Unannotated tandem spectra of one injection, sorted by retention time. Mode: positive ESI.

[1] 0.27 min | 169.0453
103.9855 / 12 | 145.0084 / 32 | 145.0517 / 11 | 146.0064 / 15 | 148.0342 / 17 | 151.0026 / 12 | 160.0430 / 11 | 161.0288 / 15 | 163.0221 / 100 | 164.0216 / 54

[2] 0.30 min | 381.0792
116.0658 / 5 | 129.0189 / 8 | 138.9986 / 3 | 142.0495 / 3 | 145.0536 / 3 | 147.0267 / 4 | 157.0061 / 4 | 175.0184 / 7 | 287.0467 / 12 | 381.0811 / 100

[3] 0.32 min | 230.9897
130.0490 / 18 | 142.0852 / 26 | 143.0894 / 22 | 185.0411 / 16 | 189.0002 / 14 | 191.0433 / 15 | 216.1023 / 12 | 221.0097 / 21 | 229.1538 / 95 | 230.9933 / 100

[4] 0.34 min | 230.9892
142.0895 / 45 | 173.0576 / 36 | 174.0455 / 42 | 189.0034 / 40 | 192.0468 / 32 | 198.0034 / 36 | 204.0193 / 36 | 212.0017 / 100 | 229.1598 / 71 | 230.9886 / 64

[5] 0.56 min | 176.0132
84.9616 / 75 | 87.9563 / 50 | 97.0318 / 45 | 115.0275 / 66 | 125.0012 / 70 | 132.0311 / 57 | 151.9846 / 100 | 156.9630 / 86 | 158.0978 / 50 | 161.0510 / 82

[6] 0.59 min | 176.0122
116.9750 / 30 | 129.0141 / 30 | 134.9819 / 32 | 140.9583 / 49 | 156.0252 / 38 | 156.9744 / 47 | 158.0040 / 71 | 160.0715 / 100 | 164.0825 / 41 | 176.0099 / 60

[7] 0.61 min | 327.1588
203.0382 / 9 | 229.0506 / 17 | 239.0704 / 13 | 250.9157 / 11 | 255.0641 / 9 | 259.1000 / 9 | 271.0926 / 25 | 285.1163 / 18 | 297.1071 / 18 | 327.1632 / 100

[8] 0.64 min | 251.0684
98.9758 / 38 | 146.1040 / 39 | 191.1501 / 40 | 195.0422 / 40 | 210.9733 / 33 | 216.9388 / 35 | 217.1492 / 36 | 234.9438 / 100 | 239.0480 / 33 | 251.0688 / 70

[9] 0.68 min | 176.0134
106.9932 / 24 | 131.0226 / 29 | 134.9433 / 26 | 139.0862 / 30 | 156.9584 / 74 | 157.0477 / 28 | 157.9997 / 78 | 160.0596 / 26 | 166.0463 / 38 | 176.0131 / 100

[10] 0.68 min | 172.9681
84.9592 / 100 | 116.9307 / 30 | 120.9830 / 37 | 130.0402 / 25 | 143.9955 / 24 | 148.0139 / 25 | 149.0251 / 30 | 150.0106 / 42 | 156.9592 / 46 | 162.9620 / 31

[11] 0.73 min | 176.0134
84.9585 / 74 | 118.0819 / 90 | 125.0253 / 100 | 129.0147 / 77 | 130.0116 / 84 | 132.0760 / 84 | 149.0061 / 68 | 156.9408 / 100 | 158.0024 / 97 | 164.9887 / 61

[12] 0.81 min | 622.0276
147.0443 / 7 | 329.9480 / 9 | 332.9507 / 7 | 366.9201 / 7 | 476.8311 / 6 | 505.9756 / 8 | 539.1218 / 6 | 539.9924 / 16 | 568.8505 / 8 | 622.0312 / 100

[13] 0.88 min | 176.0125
84.9610 / 32 | 111.0112 / 36 | 116.9725 / 31 | 125.0032 / 58 | 133.9276 / 42 | 138.9466 / 44 | 150.0159 / 36 | 154.0215 / 44 | 156.9644 / 100 | 157.0128 / 44

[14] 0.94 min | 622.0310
182.8857 / 6 | 245.9418 / 9 | 295.9439 / 6 | 349.9596 / 11 | 395.9655 / 9 | 518.8169 / 7 | 532.1477 / 7 | 534.2827 / 6 | 595.6934 / 6 | 622.0316 / 100

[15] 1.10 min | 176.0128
84.9596 / 68 | 106.9899 / 71 | 120.9742 / 65 | 133.9763 / 79 | 138.9497 / 62 | 150.0162 / 65 | 152.0124 / 76 | 152.9548 / 100 | 157.9575 / 62 | 176.0105 / 97

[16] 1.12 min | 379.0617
121.0949 / 32 | 147.0419 / 36 | 151.0455 / 31 | 177.0578 / 31 | 179.9914 / 35 | 214.9172 / 42 | 220.9521 / 35 | 233.0276 / 100 | 362.1740 / 35 | 372.8929 / 51

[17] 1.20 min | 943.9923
147.0458 / 15 | 209.0145 / 8 | 293.9814 / 10 | 451.4973 / 10 | 522.8553 / 7 | 545.9500 / 7 | 563.8497 / 11 | 815.9095 / 9 | 852.5779 / 10 | 943.9828 / 100

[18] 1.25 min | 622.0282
291.9370 / 7 | 295.0768 / 7 | 319.7952 / 7 | 358.9037 / 7 | 384.8378 / 11 | 393.9678 / 14 | 476.0277 / 7 | 478.0034 / 8 | 588.4627 / 7 | 622.0278 / 100

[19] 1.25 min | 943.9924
408.8694 / 9 | 443.2496 / 10 | 455.4745 / 12 | 479.8961 / 15 | 507.9924 / 10 | 512.1603 / 9 | 586.7599 / 12 | 727.8635 / 12 | 801.4056 / 10 | 943.9875 / 100

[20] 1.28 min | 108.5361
77.9986 / 38 | 78.9987 / 36 | 87.0072 / 38 | 94.8758 / 43 | 94.9423 / 25 | 95.1182 / 33 | 96.0105 / 100 | 98.0138 / 32 | 105.0139 / 35

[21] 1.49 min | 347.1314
105.0347 / 14 | 147.0433 / 46 | 212.2506 / 15 | 260.0167 / 12 | 264.1934 / 12 | 265.0733 / 11 | 294.8802 / 15 | 301.1239 / 30 | 336.0285 / 12 | 347.1292 / 100

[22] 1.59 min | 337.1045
117.0335 / 7 | 174.0925 / 6 | 187.1122 / 6 | 196.0096 / 7 | 257.0761 / 6 | 261.0429 / 8 | 300.0580 / 7 | 317.9331 / 8 | 329.0846 / 6 | 337.1069 / 100

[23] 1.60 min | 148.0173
91.0538 / 50 | 97.0094 / 35 | 105.0376 / 75 | 116.9857 / 52 | 119.0460 / 88 | 120.0238 / 75 | 125.0368 / 100 | 130.0069 / 79 | 148.0139 / 90

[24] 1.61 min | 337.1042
147.0434 / 33 | 169.0023 / 17 | 175.1277 / 10 | 206.0754 / 10 | 211.1169 / 10 | 251.0606 / 10 | 254.0303 / 11 | 259.8924 / 11 | 317.1096 / 13 | 337.1015 / 100

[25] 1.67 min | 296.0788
105.0333 / 24 | 128.9847 / 9 | 163.0383 / 100 | 164.0417 / 13 | 203.0167 / 10 | 205.0476 / 9 | 219.0188 / 10 | 237.0238 / 11 | 264.0593 / 10 | 273.0619 / 69

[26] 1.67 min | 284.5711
112.9932 / 9 | 140.9838 / 8 | 163.0397 / 100 | 200.9833 / 9 | 219.0149 / 21 | 221.0280 / 10 | 228.9991 / 9 | 237.0248 / 17 | 252.0759 / 8 | 273.0660 / 43

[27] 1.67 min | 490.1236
163.0396 / 100 | 164.0415 / 10 | 179.0332 / 51 | 180.0363 / 13 | 325.0919 / 63 | 331.1047 / 11 | 341.0815 / 21 | 342.0918 / 10 | 471.1505 / 18 | 490.1241 / 47

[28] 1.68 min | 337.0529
105.0354 / 2 | 140.9820 / 2 | 180.0147 / 2 | 183.1125 / 2 | 187.0868 / 3 | 215.0104 / 4 | 215.1035 / 2 | 228.0385 / 2 | 312.9329 / 2 | 337.0542 / 100

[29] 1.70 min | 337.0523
187.0832 / 2 | 197.0167 / 2 | 220.9902 / 2 | 233.0697 / 2 | 239.0117 / 2 | 247.0282 / 3 | 272.0922 / 3 | 335.1125 / 5 | 335.1581 / 2 | 337.0524 / 100

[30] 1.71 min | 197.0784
125.0230 / 12 | 138.9579 / 11 | 151.0729 / 13 | 161.1196 / 12 | 174.9715 / 80 | 176.0194 / 19 | 179.0466 / 13 | 182.0475 / 12 | 192.9816 / 19 | 197.0783 / 100

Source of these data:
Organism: Citrus sinensis
Acquired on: maXis 4G
Preparation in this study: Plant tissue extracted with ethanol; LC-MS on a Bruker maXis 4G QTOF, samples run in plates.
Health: Sick
Strain: Parson Brown
Material: Roots
Hlb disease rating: 4
Genotype: rootstock: Sour Orange
Dataset: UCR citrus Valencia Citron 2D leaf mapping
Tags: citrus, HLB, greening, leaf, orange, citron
